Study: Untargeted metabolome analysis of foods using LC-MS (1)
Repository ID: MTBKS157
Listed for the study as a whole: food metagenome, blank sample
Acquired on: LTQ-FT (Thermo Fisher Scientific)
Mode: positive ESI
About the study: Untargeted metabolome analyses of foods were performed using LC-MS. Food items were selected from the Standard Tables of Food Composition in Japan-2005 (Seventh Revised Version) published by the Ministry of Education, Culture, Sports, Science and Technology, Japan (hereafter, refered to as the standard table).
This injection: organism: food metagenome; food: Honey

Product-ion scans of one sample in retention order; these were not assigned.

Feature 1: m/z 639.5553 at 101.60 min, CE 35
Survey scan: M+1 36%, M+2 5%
188.9459 19
341.7529 16
351.0483 14
369.2349 31
371.7203 85
373.6616 17
389.3188 86
390.2814 27
391.2231 23
406.9931 18
448.7150 25
555.3732 18
573.6815 23
580.8116 17
586.6465 19
595.6218 38
605.2261 27
611.6063 33
612.6451 75
621.3284 72
622.6035 100
623.4213 64

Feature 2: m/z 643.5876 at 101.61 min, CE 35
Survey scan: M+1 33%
288.2064 19
311.2530 9
312.2056 11
318.3040 19
373.2996 3
390.4044 7
419.3152 20
519.6295 16
521.3444 21
523.0720 100
563.1370 27
574.5610 12
581.5458 14
595.2901 4
626.2784 17
627.2833 82

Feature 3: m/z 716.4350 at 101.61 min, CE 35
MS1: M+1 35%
225.1350 7
372.8595 3
401.3063 3
478.2460 5
503.0715 3
594.7993 3
595.4635 7
611.4615 3
655.2031 7
657.6522 5
676.0837 2
697.7067 4
698.6285 6
699.3282 100

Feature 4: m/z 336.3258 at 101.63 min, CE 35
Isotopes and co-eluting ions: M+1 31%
149.0022 2
163.1069 3
177.1545 3
179.2189 2
184.1231 3
210.1473 3
212.1071 3
220.9828 3
226.2780 3
235.1907 3
238.2177 3
240.2668 5
254.1377 4
280.1473 3
301.2795 37
319.3617 100

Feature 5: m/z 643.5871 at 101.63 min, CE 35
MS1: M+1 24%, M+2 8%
286.7825 10
364.9069 9
372.6590 7
373.3892 8
420.5095 6
431.8834 6
446.7960 6
450.1939 9
493.4680 5
502.2311 6
510.4163 6
513.3620 6
542.1015 8
568.3845 6
573.1107 45
594.3238 6
601.8619 11
607.5972 5
612.3005 51
624.5303 28
625.6998 100
626.5059 55

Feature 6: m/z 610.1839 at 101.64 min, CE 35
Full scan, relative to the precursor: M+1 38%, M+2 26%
221.1317 6
223.0497 5
251.0784 5
252.8985 4
266.9739 14
268.1366 14
269.1212 12
283.1967 11
355.1550 91
356.1276 100
357.0948 92
372.0845 5
417.0624 6
489.9608 7
491.2798 6
508.1224 4
551.7870 4
577.8782 4
579.1600 4
593.5369 12
594.5326 7
595.3129 22

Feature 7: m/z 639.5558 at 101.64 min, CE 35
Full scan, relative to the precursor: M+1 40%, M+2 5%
200.8780 13
203.1304 9
216.0077 9
283.2964 18
353.2791 9
369.3179 28
371.2787 31
372.2427 10
373.1503 9
389.2582 45
390.2056 23
407.0520 10
412.8386 17
552.9621 23
584.4833 7
593.1121 9
604.7225 23
611.4382 42
612.6660 40
621.4233 100
622.5596 76
623.7493 17

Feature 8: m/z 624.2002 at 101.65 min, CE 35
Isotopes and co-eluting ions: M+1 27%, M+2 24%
322.3495 25
341.4218 22
364.9672 13
370.9785 23
374.3711 32
375.4287 12
380.3688 32
440.4521 11
462.6747 16
499.4849 11
509.0378 14
533.4120 18
553.4418 12
555.2890 11
566.3171 11
575.1435 17
579.4588 16
581.3049 25
587.2975 34
588.2590 35
595.6423 21
605.4606 100

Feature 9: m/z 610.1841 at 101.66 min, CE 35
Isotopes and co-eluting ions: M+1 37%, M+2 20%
221.0639 3
251.0638 2
267.1113 15
281.1223 9
355.0533 100
371.0530 4
415.1208 2
576.9148 5
591.5178 8
592.4593 3

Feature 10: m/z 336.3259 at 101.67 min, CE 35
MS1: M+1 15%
149.0352 2
160.9220 2
163.1102 2
175.0813 3
184.1964 2
189.2218 2
198.2109 2
212.2285 4
223.2363 2
226.0849 5
235.2009 2
252.1674 2
266.2990 5
301.2963 45
319.3969 100

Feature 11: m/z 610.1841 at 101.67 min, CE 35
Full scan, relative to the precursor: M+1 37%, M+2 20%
223.1505 6
265.2171 2
266.9431 19
268.0464 10
268.9877 9
281.0820 6
282.0071 4
325.0931 3
355.0259 54
356.1505 78
357.0185 100
372.0050 7
373.0078 9
397.3699 2
489.4053 6
491.1917 5
578.1719 6
580.3539 3
581.3943 3
593.6619 9
594.7938 17
595.4125 12

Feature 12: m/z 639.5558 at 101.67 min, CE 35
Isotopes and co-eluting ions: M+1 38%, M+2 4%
193.2132 13
277.9272 10
283.3121 13
311.7697 9
342.1078 14
349.4011 10
369.1401 14
371.4596 14
374.2311 10
387.3129 13
389.1249 30
390.2079 33
406.9025 17
537.5884 13
538.3042 9
555.3470 17
609.4192 16
611.5605 32
612.4305 100
621.4714 50
622.5040 92
623.3501 24

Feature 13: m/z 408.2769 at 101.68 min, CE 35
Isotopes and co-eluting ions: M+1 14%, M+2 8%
147.0537 2
171.0901 5
173.0133 5
194.9128 8
217.8750 2
225.1589 5
263.8896 6
286.9858 5
326.6684 4
334.2806 3
348.1605 3
372.3545 3
373.2735 7
376.6609 16
377.3536 100
390.2223 36
390.9284 3

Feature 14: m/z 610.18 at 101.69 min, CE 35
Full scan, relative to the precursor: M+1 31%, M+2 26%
221.0797 6
267.0319 16
281.0928 10
355.1438 100
370.9554 2
489.2328 2
576.5695 3
577.1904 2
591.5707 8
592.6415 5

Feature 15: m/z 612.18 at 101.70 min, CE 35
221.0746 8
248.9263 5
266.9671 17
268.0249 8
269.0289 7
281.1812 11
282.2527 11
283.0332 8
355.0771 100
356.0914 88
357.1661 80
371.0134 8
372.1751 5
372.9827 7
490.1631 4
507.2497 7
575.6108 5
578.3154 4
581.0180 4
593.5386 12
594.3123 9
595.3254 28

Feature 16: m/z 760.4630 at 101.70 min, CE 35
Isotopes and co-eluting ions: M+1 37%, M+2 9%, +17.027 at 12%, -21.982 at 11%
221.0528 4
265.2917 14
269.1713 4
282.2005 5
329.1820 8
372.1052 11
417.2849 20
437.4368 4
484.9193 7
551.2780 13
611.1555 4
636.7409 6
639.1595 9
646.6524 6
655.4684 8
656.2545 11
671.7723 11
686.2122 8
699.5771 14
715.8268 4
723.8929 5
743.2998 100

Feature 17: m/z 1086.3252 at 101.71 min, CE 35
316.3170 15
325.3672 36
331.2820 25
340.2820 58
355.1160 100
370.9611 21
428.8751 25
430.3348 29
522.2571 14
774.2823 33
791.0143 73
804.9543 18
818.8917 12
860.0532 32
925.8729 11
957.3577 29
1009.6667 50
1010.6313 23
1032.4200 83
1069.5687 56

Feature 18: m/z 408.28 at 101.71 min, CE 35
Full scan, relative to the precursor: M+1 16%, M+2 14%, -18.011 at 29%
195.1489 7
306.2607 3
318.2193 3
341.1325 2
348.3408 4
355.2025 3
372.9500 3
377.2342 100
390.3703 23
391.1549 4

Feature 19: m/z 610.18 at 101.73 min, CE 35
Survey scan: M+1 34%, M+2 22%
221.1143 5
267.1081 17
281.0876 6
327.0938 2
355.1448 100
371.1225 4
415.0198 4
576.9116 4
591.4897 6
592.7365 2

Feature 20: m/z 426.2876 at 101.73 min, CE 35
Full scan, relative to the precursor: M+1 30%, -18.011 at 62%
215.0121 8
219.9305 7
244.1646 11
246.8628 8
249.0285 7
257.3004 8
281.3459 23
285.2389 27
299.1707 14
304.9410 22
359.1339 8
375.1051 13
377.3163 11
381.3900 39
383.6933 13
385.2234 8
390.3091 20
391.8262 17
396.3029 10
407.3640 31
408.1297 100
409.3283 38

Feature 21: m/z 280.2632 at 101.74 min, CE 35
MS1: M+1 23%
120.9734 3
128.0939 3
142.0982 3
156.1308 4
163.1335 6
165.1770 4
170.1058 3
179.2305 6
184.0818 3
245.2026 61
249.0785 24
263.2411 100

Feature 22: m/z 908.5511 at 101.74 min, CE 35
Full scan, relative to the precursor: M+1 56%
315.2469 8
355.1237 8
360.0500 9
375.1882 7
389.3304 11
389.9556 7
428.7812 7
459.4584 7
477.6769 12
569.3644 6
575.5032 8
641.6403 7
671.5714 9
683.5728 11
759.4322 14
771.0116 10
787.2791 48
805.0046 6
832.4465 6
873.8583 15
890.9284 100
891.8143 53

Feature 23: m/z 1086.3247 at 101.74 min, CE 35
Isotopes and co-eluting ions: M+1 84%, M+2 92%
329.3927 30
341.0930 100
355.4247 21
429.1741 75
444.9309 31
445.9821 20
453.4976 23
519.4610 25
652.4551 33
724.4504 36
834.7043 24
835.9395 29
873.4924 35
912.9309 38
914.8466 58
925.2987 21
1006.7393 34
1019.9310 25
1029.6218 24
1050.5958 19
1068.7477 20
1069.4890 66

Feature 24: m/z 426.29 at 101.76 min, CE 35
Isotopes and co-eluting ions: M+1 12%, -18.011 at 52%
147.8742 6
152.8962 5
164.8819 4
219.8648 9
257.2612 8
263.8422 5
264.9630 7
281.0089 3
311.3889 4
313.3732 3
316.2974 6
342.6979 4
349.3631 5
360.8595 3
366.1561 3
368.0266 6
373.2381 4
380.0655 4
390.9780 5
407.2997 11
408.3509 100
409.4044 4

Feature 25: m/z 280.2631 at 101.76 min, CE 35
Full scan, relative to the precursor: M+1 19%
128.0444 2
135.1591 2
142.0399 4
147.1593 3
149.1454 2
163.1915 3
165.1570 5
189.0540 4
210.1875 2
245.2603 45
249.1239 17
261.9328 3
263.2808 100
265.0900 4

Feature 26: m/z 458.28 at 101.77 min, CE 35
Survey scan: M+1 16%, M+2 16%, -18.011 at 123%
173.0415 8
205.1487 11
206.9001 11
207.8471 8
220.2247 7
260.7535 14
298.1152 9
301.2209 8
313.7245 8
347.6979 10
371.3952 7
400.1584 7
404.9663 16
405.6976 7
409.2764 46
410.3599 7
426.2297 7
427.1549 8
428.0160 7
430.4504 16
440.3513 100
441.1200 76

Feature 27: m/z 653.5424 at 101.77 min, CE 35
311.0147 6
323.1598 6
355.3085 9
373.3134 6
383.3907 16
385.2792 5
387.2404 5
389.4103 22
401.4672 14
425.4238 11
429.6712 6
439.3742 10
443.4010 18
445.3093 10
471.4383 8
479.3894 5
599.6133 15
617.2210 5
625.7283 7
634.8787 13
635.6163 100
636.8802 11

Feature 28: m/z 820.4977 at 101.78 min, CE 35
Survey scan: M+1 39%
311.0119 2
329.4005 3
357.1404 2
462.9190 3
477.2139 10
520.9914 2
551.4962 4
607.5664 2
662.4233 3
691.1356 2
699.1952 67
715.3572 2
758.6318 3
759.4155 2
762.5253 4
770.5782 4
785.4503 3
801.7701 7
802.5760 11
803.3911 100

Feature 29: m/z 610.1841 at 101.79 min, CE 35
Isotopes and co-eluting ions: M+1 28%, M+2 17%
221.1167 5
267.0034 16
268.1071 3
281.1161 8
282.1626 3
355.0781 100
356.0549 37
370.9756 8
372.0784 2
415.0747 2
592.6036 11
593.5720 3

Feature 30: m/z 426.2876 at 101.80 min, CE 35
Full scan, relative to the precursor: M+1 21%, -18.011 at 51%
125.1098 6
153.1357 4
156.9174 10
161.0606 12
198.9121 9
245.0798 11
263.0657 4
267.9712 4
312.8581 13
323.3613 10
339.6625 4
349.2730 4
356.8719 17
358.2813 11
365.3399 7
377.2625 13
381.1462 15
389.9861 9
395.3971 5
407.4248 25
408.2974 100
409.3479 35
